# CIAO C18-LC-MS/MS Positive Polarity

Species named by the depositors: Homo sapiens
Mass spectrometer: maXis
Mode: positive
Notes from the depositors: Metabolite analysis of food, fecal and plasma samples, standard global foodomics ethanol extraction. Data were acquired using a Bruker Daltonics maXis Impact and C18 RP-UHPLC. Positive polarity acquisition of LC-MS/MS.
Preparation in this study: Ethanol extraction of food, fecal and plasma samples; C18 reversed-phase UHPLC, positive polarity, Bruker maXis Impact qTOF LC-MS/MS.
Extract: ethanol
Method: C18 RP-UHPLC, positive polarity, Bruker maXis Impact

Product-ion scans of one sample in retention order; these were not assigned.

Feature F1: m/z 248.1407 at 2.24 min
# MZ, Rel. Int. %
248.138, 6
220.117, 10
219.113, 100
217.093, 4
201.101, 5
175.121, 13
174.114, 17
173.107, 45
159.056, 7

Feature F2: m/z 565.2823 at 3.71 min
# MZ, Rel. Int. %
565.284, 100
325.129, 4
323.141, 5
321.138, 4
309.129, 5
307.146, 6
295.117, 13
293.137, 6
281.136, 4
279.120, 4
267.122, 4
253.071, 3
251.087, 4
237.107, 3
181.084, 5
139.005, 4

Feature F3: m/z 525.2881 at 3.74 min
# MZ, Rel. Int. %
525.288, 100
359.221, 4
339.184, 5
323.145, 5
311.141, 4
309.170, 5
283.116, 7
279.165, 5
279.118, 11
269.135, 11
267.121, 26
265.105, 7
251.126, 13
237.110, 7
230.104, 5
229.026, 4
225.048, 4
223.091, 8
221.117, 5
209.078, 7
181.082, 5
179.103, 8
139.006, 5
137.057, 7
136.073, 6
123.043, 9
86.096, 4

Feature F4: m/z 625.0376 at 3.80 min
# MZ, Rel. Int. %
623.031, 18
622.028, 100
540.006, 12
477.989, 5

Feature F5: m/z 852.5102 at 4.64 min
# MZ, Rel. Int. %
852.510, 100
557.172, 2
535.286, 3
524.968, 3
501.225, 4
487.201, 3
481.245, 3
477.226, 8
475.222, 3
473.238, 3
461.230, 6
457.241, 3
449.345, 4
448.348, 7
445.238, 3
432.335, 3
431.335, 9
430.334, 14
425.185, 3
415.198, 5
343.169, 3
329.157, 2
325.164, 3
281.144, 4
211.096, 3
209.082, 3
195.058, 3
193.113, 3
181.012, 3
153.020, 3

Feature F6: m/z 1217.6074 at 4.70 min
# MZ, Rel. Int. %
630.263, 7
629.267, 11
613.296, 5
593.329, 9
592.321, 37
591.317, 100
343.169, 7

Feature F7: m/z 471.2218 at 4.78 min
# MZ, Rel. Int. %
471.219, 8
346.148, 13
345.145, 100
325.164, 8
323.150, 8
311.145, 8
295.155, 7
283.116, 16
281.134, 9
279.120, 9
267.116, 10
265.142, 10
251.125, 8
237.108, 16
223.094, 27
209.078, 43
207.099, 10
197.117, 13
197.081, 15
195.101, 10
193.085, 10
181.084, 18
180.101, 7
179.105, 11
179.068, 9
169.047, 9
163.078, 8
157.017, 9
151.075, 7
139.007, 12
137.059, 13
135.082, 8
133.103, 9
123.080, 11
123.042, 19
109.103, 9

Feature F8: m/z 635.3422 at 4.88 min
# MZ, Rel. Int. %
633.299, 5
590.304, 6
589.295, 8
511.260, 11
510.260, 17
466.229, 14
465.224, 30
464.221, 30
421.234, 6
405.200, 4
389.200, 9
388.194, 24
387.193, 100
358.152, 6
357.145, 8
349.161, 5
348.207, 8
345.150, 5
340.145, 6
337.118, 6
329.159, 16
327.142, 5
323.147, 5
311.145, 4
293.136, 4
283.113, 9
271.122, 5
255.121, 5
237.110, 5
211.094, 5
209.078, 7
197.078, 10
181.084, 7
137.057, 10
123.040, 8

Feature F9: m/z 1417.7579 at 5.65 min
# MZ, Rel. Int. %
865.547, 5
847.542, 4
767.583, 6
376.293, 7
375.290, 24
358.283, 26
357.279, 100
339.270, 5

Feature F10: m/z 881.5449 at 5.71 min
# MZ, Rel. Int. %
374.278, 18
373.274, 81
358.284, 13
357.279, 56
356.267, 29
355.265, 100
337.250, 4

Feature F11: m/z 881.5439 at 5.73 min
# MZ, Rel. Int. %
473.235, 5
471.222, 5
374.277, 26
373.274, 60
358.282, 13
357.280, 37
356.267, 23
355.263, 100
211.094, 6
197.080, 4
137.058, 5
97.066, 5

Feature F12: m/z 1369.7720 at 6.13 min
# MZ, Rel. Int. %
717.580, 6
699.570, 7
360.298, 26
359.295, 100
341.285, 14
323.273, 7

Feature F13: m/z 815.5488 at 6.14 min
# MZ, Rel. Int. %
360.298, 23
359.295, 100
342.286, 8
341.285, 19
323.275, 13
249.186, 4
209.154, 5
195.139, 10
191.179, 6
177.163, 4
163.150, 6
149.132, 8
137.134, 4
135.117, 5

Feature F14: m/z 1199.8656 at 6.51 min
# MZ, Rel. Int. %
808.577, 8
807.572, 15
433.292, 6
417.288, 4
416.286, 27
415.282, 100
413.266, 5

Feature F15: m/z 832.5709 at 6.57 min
# MZ, Rel. Int. %
443.222, 6
443.193, 6
441.280, 17
441.209, 8
440.278, 57
439.358, 21
439.203, 5
437.183, 7
423.272, 7
422.267, 17
401.340, 5
383.331, 8
379.220, 6
358.282, 9
357.279, 42
300.261, 27
299.259, 100
295.155, 5
281.140, 5
255.120, 7
253.139, 5
237.112, 6
209.077, 5
204.183, 5
203.180, 11
197.078, 6
195.102, 8
191.180, 13
181.084, 12
169.085, 6
163.074, 7
137.095, 5
137.059, 7
123.081, 8
123.043, 13
101.061, 6

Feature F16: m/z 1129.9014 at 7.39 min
# MZ, Rel. Int. %
360.298, 27
359.295, 100
341.284, 14
323.274, 4

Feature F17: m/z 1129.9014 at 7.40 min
# MZ, Rel. Int. %
360.298, 27
359.295, 100
341.285, 14
323.274, 5

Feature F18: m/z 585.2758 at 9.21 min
# MZ, Rel. Int. %
583.304, 5
558.017, 8
341.158, 9
329.158, 15
327.140, 5
325.162, 8
313.166, 6
301.148, 5
300.143, 22
299.140, 100
295.151, 10
295.114, 5
283.118, 5
281.134, 4
279.120, 5
267.122, 6
255.121, 8
253.106, 6
239.125, 5
237.107, 6
223.095, 9
211.094, 4
209.077, 14
197.080, 6
195.099, 9
193.084, 7
183.064, 6
181.084, 15
179.107, 5
139.074, 5
137.059, 9
123.082, 6
123.043, 14
109.102, 6
99.045, 4
97.067, 4

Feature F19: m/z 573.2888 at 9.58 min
# MZ, Rel. Int. %
573.287, 23
571.478, 22
571.308, 24
341.155, 23
329.158, 72
327.143, 22
325.160, 24
313.165, 37
311.148, 34
309.132, 22
295.153, 23
293.137, 21
283.116, 27
271.117, 21
267.121, 24
255.121, 72
253.105, 21
237.110, 23
235.130, 21
223.092, 20
209.079, 32
197.080, 67
195.099, 63
193.084, 34
183.064, 34
181.084, 73
179.105, 27
179.069, 29
177.087, 24
153.054, 26
139.074, 26
137.095, 22
137.059, 55
123.080, 30
123.041, 100
97.066, 32

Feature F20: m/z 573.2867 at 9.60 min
# MZ, Rel. Int. %
573.287, 21
571.467, 20
571.435, 20
571.308, 17
329.158, 100
327.142, 17
325.162, 20
313.161, 33
311.146, 32
295.151, 20
271.119, 20
269.136, 21
267.121, 28
255.121, 49
253.142, 20
253.108, 17
251.126, 18
237.110, 31
235.129, 20
223.097, 21
211.096, 23
197.078, 62
195.099, 27
193.086, 21
183.062, 27
181.084, 56
179.068, 21
177.091, 18
153.091, 17
139.073, 24
137.096, 16
137.057, 40
123.080, 36
123.042, 77
97.102, 18
97.066, 22

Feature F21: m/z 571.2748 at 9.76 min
# MZ, Rel. Int. %
571.282, 28
569.291, 34
329.158, 91
327.139, 20
325.159, 36
313.162, 47
311.146, 36
309.166, 20
297.130, 24
295.155, 26
283.117, 30
281.138, 23
269.134, 24
267.120, 28
255.120, 57
253.142, 21
253.106, 25
251.124, 37
237.111, 48
223.094, 23
211.095, 24
209.079, 54
197.077, 41
195.101, 54
193.083, 33
183.064, 45
181.085, 67
165.053, 23
137.058, 65
123.080, 64
123.042, 100
121.063, 37
113.062, 28
111.080, 22
109.102, 19
97.066, 33

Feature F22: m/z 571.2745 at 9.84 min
# MZ, Rel. Int. %
569.297, 43
329.158, 100
327.141, 25
325.164, 34
323.148, 43
313.161, 38
311.298, 21
311.146, 35
309.131, 31
297.129, 20
295.153, 29
269.138, 28
267.120, 53
255.121, 70
253.141, 24
253.103, 24
251.126, 26
237.108, 45
235.131, 24
223.095, 20
209.079, 52
197.079, 70
195.100, 63
193.084, 38
183.063, 42
181.084, 65
179.108, 31
179.068, 30
163.071, 26
137.096, 29
137.059, 72
125.061, 20
123.080, 44
123.042, 90
113.059, 28
97.066, 32

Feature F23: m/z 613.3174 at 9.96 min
# MZ, Rel. Int. %
613.316, 32
611.312, 25
341.158, 46
329.157, 100
327.145, 27
325.161, 27
313.162, 46
311.146, 38
309.169, 23
309.133, 38
307.150, 35
295.152, 36
295.115, 36
279.120, 24
267.119, 47
255.122, 62
253.106, 41
251.127, 41
239.125, 26
237.113, 39
223.095, 47
211.094, 27
209.080, 46
197.079, 56
195.100, 60
193.085, 40
183.063, 37
181.083, 69
179.108, 37
179.070, 30
165.089, 34
139.075, 28
137.060, 48
123.081, 25
123.041, 100
113.061, 24

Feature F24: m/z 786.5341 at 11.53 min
# MZ, Rel. Int. %
665.460, 6
664.458, 19
663.454, 36
608.395, 22
607.390, 43
552.331, 17
551.330, 43
496.268, 10
495.267, 35
439.201, 5
427.233, 4
387.201, 6
237.109, 6
209.076, 5
181.084, 4
125.090, 6
124.087, 100
123.082, 5
123.042, 5

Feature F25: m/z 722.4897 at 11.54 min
# MZ, Rel. Int. %
685.435, 16
665.458, 7
664.458, 26
663.454, 53
609.397, 8
608.394, 38
607.391, 79
553.335, 8
552.332, 34
551.329, 100
497.274, 5
496.268, 26
495.266, 92
440.210, 4
439.205, 15

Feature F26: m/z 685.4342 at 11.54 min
# MZ, Rel. Int. %
685.435, 100
683.353, 2
399.202, 2
387.198, 3
385.184, 3
383.170, 3
369.192, 3
369.152, 3
351.177, 2
329.155, 7
325.162, 3
323.145, 3
313.165, 2
311.149, 3
295.153, 3
267.121, 2
255.120, 6
253.104, 4
237.110, 4
211.096, 3
209.074, 2
197.079, 5
193.084, 3
181.081, 3
179.103, 2
179.068, 3
153.054, 3
139.074, 3
137.097, 2
137.057, 3
124.087, 5
123.080, 6
123.042, 3
115.077, 3
109.101, 2
97.066, 2

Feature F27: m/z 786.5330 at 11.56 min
# MZ, Rel. Int. %
665.462, 5
664.456, 17
663.454, 26
608.395, 19
607.391, 42
552.333, 15
551.329, 36
496.269, 11
495.267, 31
439.206, 6
125.090, 8
124.088, 100

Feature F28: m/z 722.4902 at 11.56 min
# MZ, Rel. Int. %
685.437, 15
665.459, 6
664.457, 26
663.453, 56
609.397, 7
608.395, 32
607.391, 89
553.338, 9
552.331, 35
551.329, 100
497.274, 5
496.271, 28
495.267, 89
440.210, 6
439.204, 15

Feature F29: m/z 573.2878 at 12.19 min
# MZ, Rel. Int. %
573.296, 26
571.503, 20
571.282, 35
329.157, 100
325.162, 21
323.147, 16
313.161, 37
311.150, 16
295.153, 25
293.136, 16
281.136, 18
269.137, 16
267.122, 23
255.122, 67
253.105, 15
237.108, 27
223.094, 19
221.116, 16
211.094, 19
209.077, 42
197.079, 51
195.101, 28
193.082, 19
183.061, 28
181.084, 49
179.105, 28
179.068, 21
177.089, 17
137.095, 19
137.058, 54
124.086, 19
123.082, 31
123.042, 84
121.063, 22
113.061, 16
97.067, 16

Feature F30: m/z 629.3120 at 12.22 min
# MZ, Rel. Int. %
629.313, 13
387.201, 14
385.183, 16
357.153, 14
353.154, 18
343.178, 13
341.157, 18
339.145, 16
337.164, 14
330.156, 15
329.158, 100
327.174, 14
327.142, 18
325.160, 30
323.146, 27
313.163, 34
311.148, 21
309.129, 13
267.120, 19
255.121, 48
253.107, 18
251.127, 25
239.088, 18
237.109, 27
235.129, 16
225.072, 14
221.114, 22
211.093, 18
209.078, 40
197.079, 40
195.099, 25
193.083, 15
183.063, 24
181.085, 38
137.057, 29
123.042, 68

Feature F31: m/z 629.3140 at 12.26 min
# MZ, Rel. Int. %
627.294, 15
367.174, 15
343.172, 12
341.155, 32
339.142, 12
330.159, 15
329.157, 100
327.177, 11
325.162, 21
323.148, 16
321.168, 10
313.161, 36
311.145, 19
309.167, 15
309.133, 12
307.155, 11
295.151, 20
295.117, 11
271.112, 12
255.123, 51
251.126, 15
237.111, 19
235.132, 18
223.095, 13
221.114, 13
211.094, 11
209.079, 23
197.077, 37
195.100, 30
193.084, 13
183.063, 16
181.086, 32
179.107, 11
179.068, 14
137.058, 33
123.042, 34

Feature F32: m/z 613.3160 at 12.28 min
# MZ, Rel. Int. %
613.323, 21
611.330, 21
369.189, 20
343.174, 20
341.157, 36
329.157, 100
325.163, 26
323.146, 31
313.161, 41
311.143, 48
309.166, 28
309.132, 27
307.149, 42
297.134, 26
295.154, 24
293.136, 32
281.135, 22
267.120, 31
255.122, 64
253.139, 23
253.106, 34
251.124, 32
237.113, 33
235.131, 30
223.094, 28
209.080, 56
197.079, 50
195.099, 53
193.083, 36
183.064, 43
181.084, 77
179.070, 21
177.088, 34
165.052, 26
137.058, 51
123.043, 85

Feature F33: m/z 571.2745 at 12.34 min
# MZ, Rel. Int. %
569.290, 17
383.202, 21
329.157, 96
325.161, 26
323.149, 19
313.160, 55
311.146, 35
309.129, 22
307.152, 17
295.153, 36
283.115, 19
267.120, 26
255.121, 85
253.140, 18
253.105, 30
251.092, 20
249.111, 18
239.126, 17
239.091, 18
237.110, 36
235.130, 23
223.094, 27
221.116, 26
211.095, 34
209.079, 66
197.080, 73
195.101, 41
193.085, 21
183.064, 40
181.084, 67
179.107, 23
179.069, 19
163.073, 18
137.058, 45
123.042, 100
95.086, 21

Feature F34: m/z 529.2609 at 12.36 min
# MZ, Rel. Int. %
529.259, 19
527.289, 21
527.249, 21
369.192, 18
339.177, 22
337.167, 17
329.161, 30
325.163, 25
323.152, 17
311.148, 25
295.152, 30
283.117, 24
281.137, 18
279.122, 18
271.117, 19
267.121, 46
265.108, 26
255.122, 46
253.107, 23
237.111, 24
235.130, 23
223.094, 43
211.096, 36
209.079, 57
197.078, 34
195.099, 29
193.084, 17
183.064, 20
181.085, 50
179.108, 19
179.068, 26
139.074, 20
138.065, 25
137.057, 42
124.087, 23
123.043, 100

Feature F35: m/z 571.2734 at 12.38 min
# MZ, Rel. Int. %
571.278, 30
569.294, 33
329.158, 100
325.165, 40
323.144, 23
313.162, 44
311.150, 20
309.166, 16
307.152, 17
295.152, 21
283.115, 20
281.136, 35
279.119, 23
267.120, 34
255.121, 56
253.105, 30
251.124, 24
251.090, 15
239.091, 20
237.111, 31
223.096, 26
211.095, 26
210.084, 16
209.079, 71
197.080, 63
195.101, 41
193.085, 33
183.064, 52
181.084, 63
179.106, 15
177.090, 19
165.052, 15
137.058, 64
123.081, 16
123.042, 88
121.063, 18

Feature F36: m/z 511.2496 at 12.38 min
# MZ, Rel. Int. %
511.252, 31
509.266, 20
509.229, 24
351.178, 17
325.162, 19
307.151, 20
295.155, 30
291.157, 19
267.121, 71
265.140, 16
265.105, 22
255.121, 39
251.124, 31
249.113, 17
237.114, 17
235.132, 30
235.098, 16
225.073, 18
223.094, 39
221.116, 25
211.095, 21
209.079, 74
197.079, 22
195.099, 27
193.084, 38
191.070, 17
181.086, 44
179.104, 23
179.068, 23
177.090, 32
165.052, 23
137.058, 36
124.088, 16
123.080, 17
123.042, 100
121.062, 15

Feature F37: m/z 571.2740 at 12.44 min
# MZ, Rel. Int. %
569.294, 24
329.156, 97
325.164, 25
313.161, 38
311.147, 34
309.133, 23
297.131, 19
295.152, 36
295.117, 18
283.116, 26
281.135, 17
271.118, 19
269.137, 20
267.124, 23
265.104, 23
255.120, 49
253.105, 39
251.126, 21
251.091, 20
237.111, 49
225.071, 18
223.094, 41
211.092, 25
209.079, 53
197.078, 68
195.100, 36
193.083, 18
191.066, 18
183.065, 27
181.084, 85
179.068, 20
177.091, 25
165.054, 18
137.058, 51
123.043, 100
121.061, 19

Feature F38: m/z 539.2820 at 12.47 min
# MZ, Rel. Int. %
539.283, 25
537.300, 17
537.260, 38
351.178, 19
313.162, 15
309.171, 19
307.150, 17
295.152, 45
295.113, 20
293.139, 28
282.279, 23
281.100, 15
279.122, 25
277.142, 23
267.123, 17
255.120, 18
253.142, 17
253.105, 28
251.125, 29
237.110, 55
235.131, 36
223.092, 40
221.116, 22
211.096, 16
209.077, 42
197.079, 26
195.100, 33
193.083, 24
183.062, 17
181.085, 55
179.106, 18
179.068, 25
177.090, 23
137.058, 26
123.042, 100
121.062, 20

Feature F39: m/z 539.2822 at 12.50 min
# MZ, Rel. Int. %
539.283, 44
537.300, 27
537.260, 25
351.175, 20
349.163, 22
295.150, 50
295.115, 27
293.176, 37
293.135, 25
282.280, 33
281.138, 25
279.124, 26
277.148, 22
267.122, 21
265.106, 37
255.121, 27
253.141, 19
251.128, 41
249.110, 20
239.088, 23
237.110, 68
235.132, 23
223.096, 30
221.117, 19
209.080, 65
207.101, 20
205.084, 21
197.080, 26
195.101, 28
193.086, 40
181.084, 58
179.105, 26
179.068, 27
177.089, 26
137.059, 37
123.042, 100

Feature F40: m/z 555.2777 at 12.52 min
# MZ, Rel. Int. %
555.276, 36
553.289, 28
329.157, 26
323.151, 21
313.163, 35
311.146, 31
309.168, 31
309.133, 26
295.152, 29
295.117, 39
293.176, 24
293.141, 21
281.139, 23
281.100, 19
269.138, 28
267.121, 39
255.120, 42
253.106, 30
251.125, 45
237.110, 53
235.131, 39
223.094, 27
221.114, 32
209.079, 53
197.079, 57
195.100, 31
193.085, 38
183.063, 32
181.084, 85
179.105, 23
179.070, 25
177.087, 22
163.074, 32
137.059, 41
123.042, 100
121.063, 27
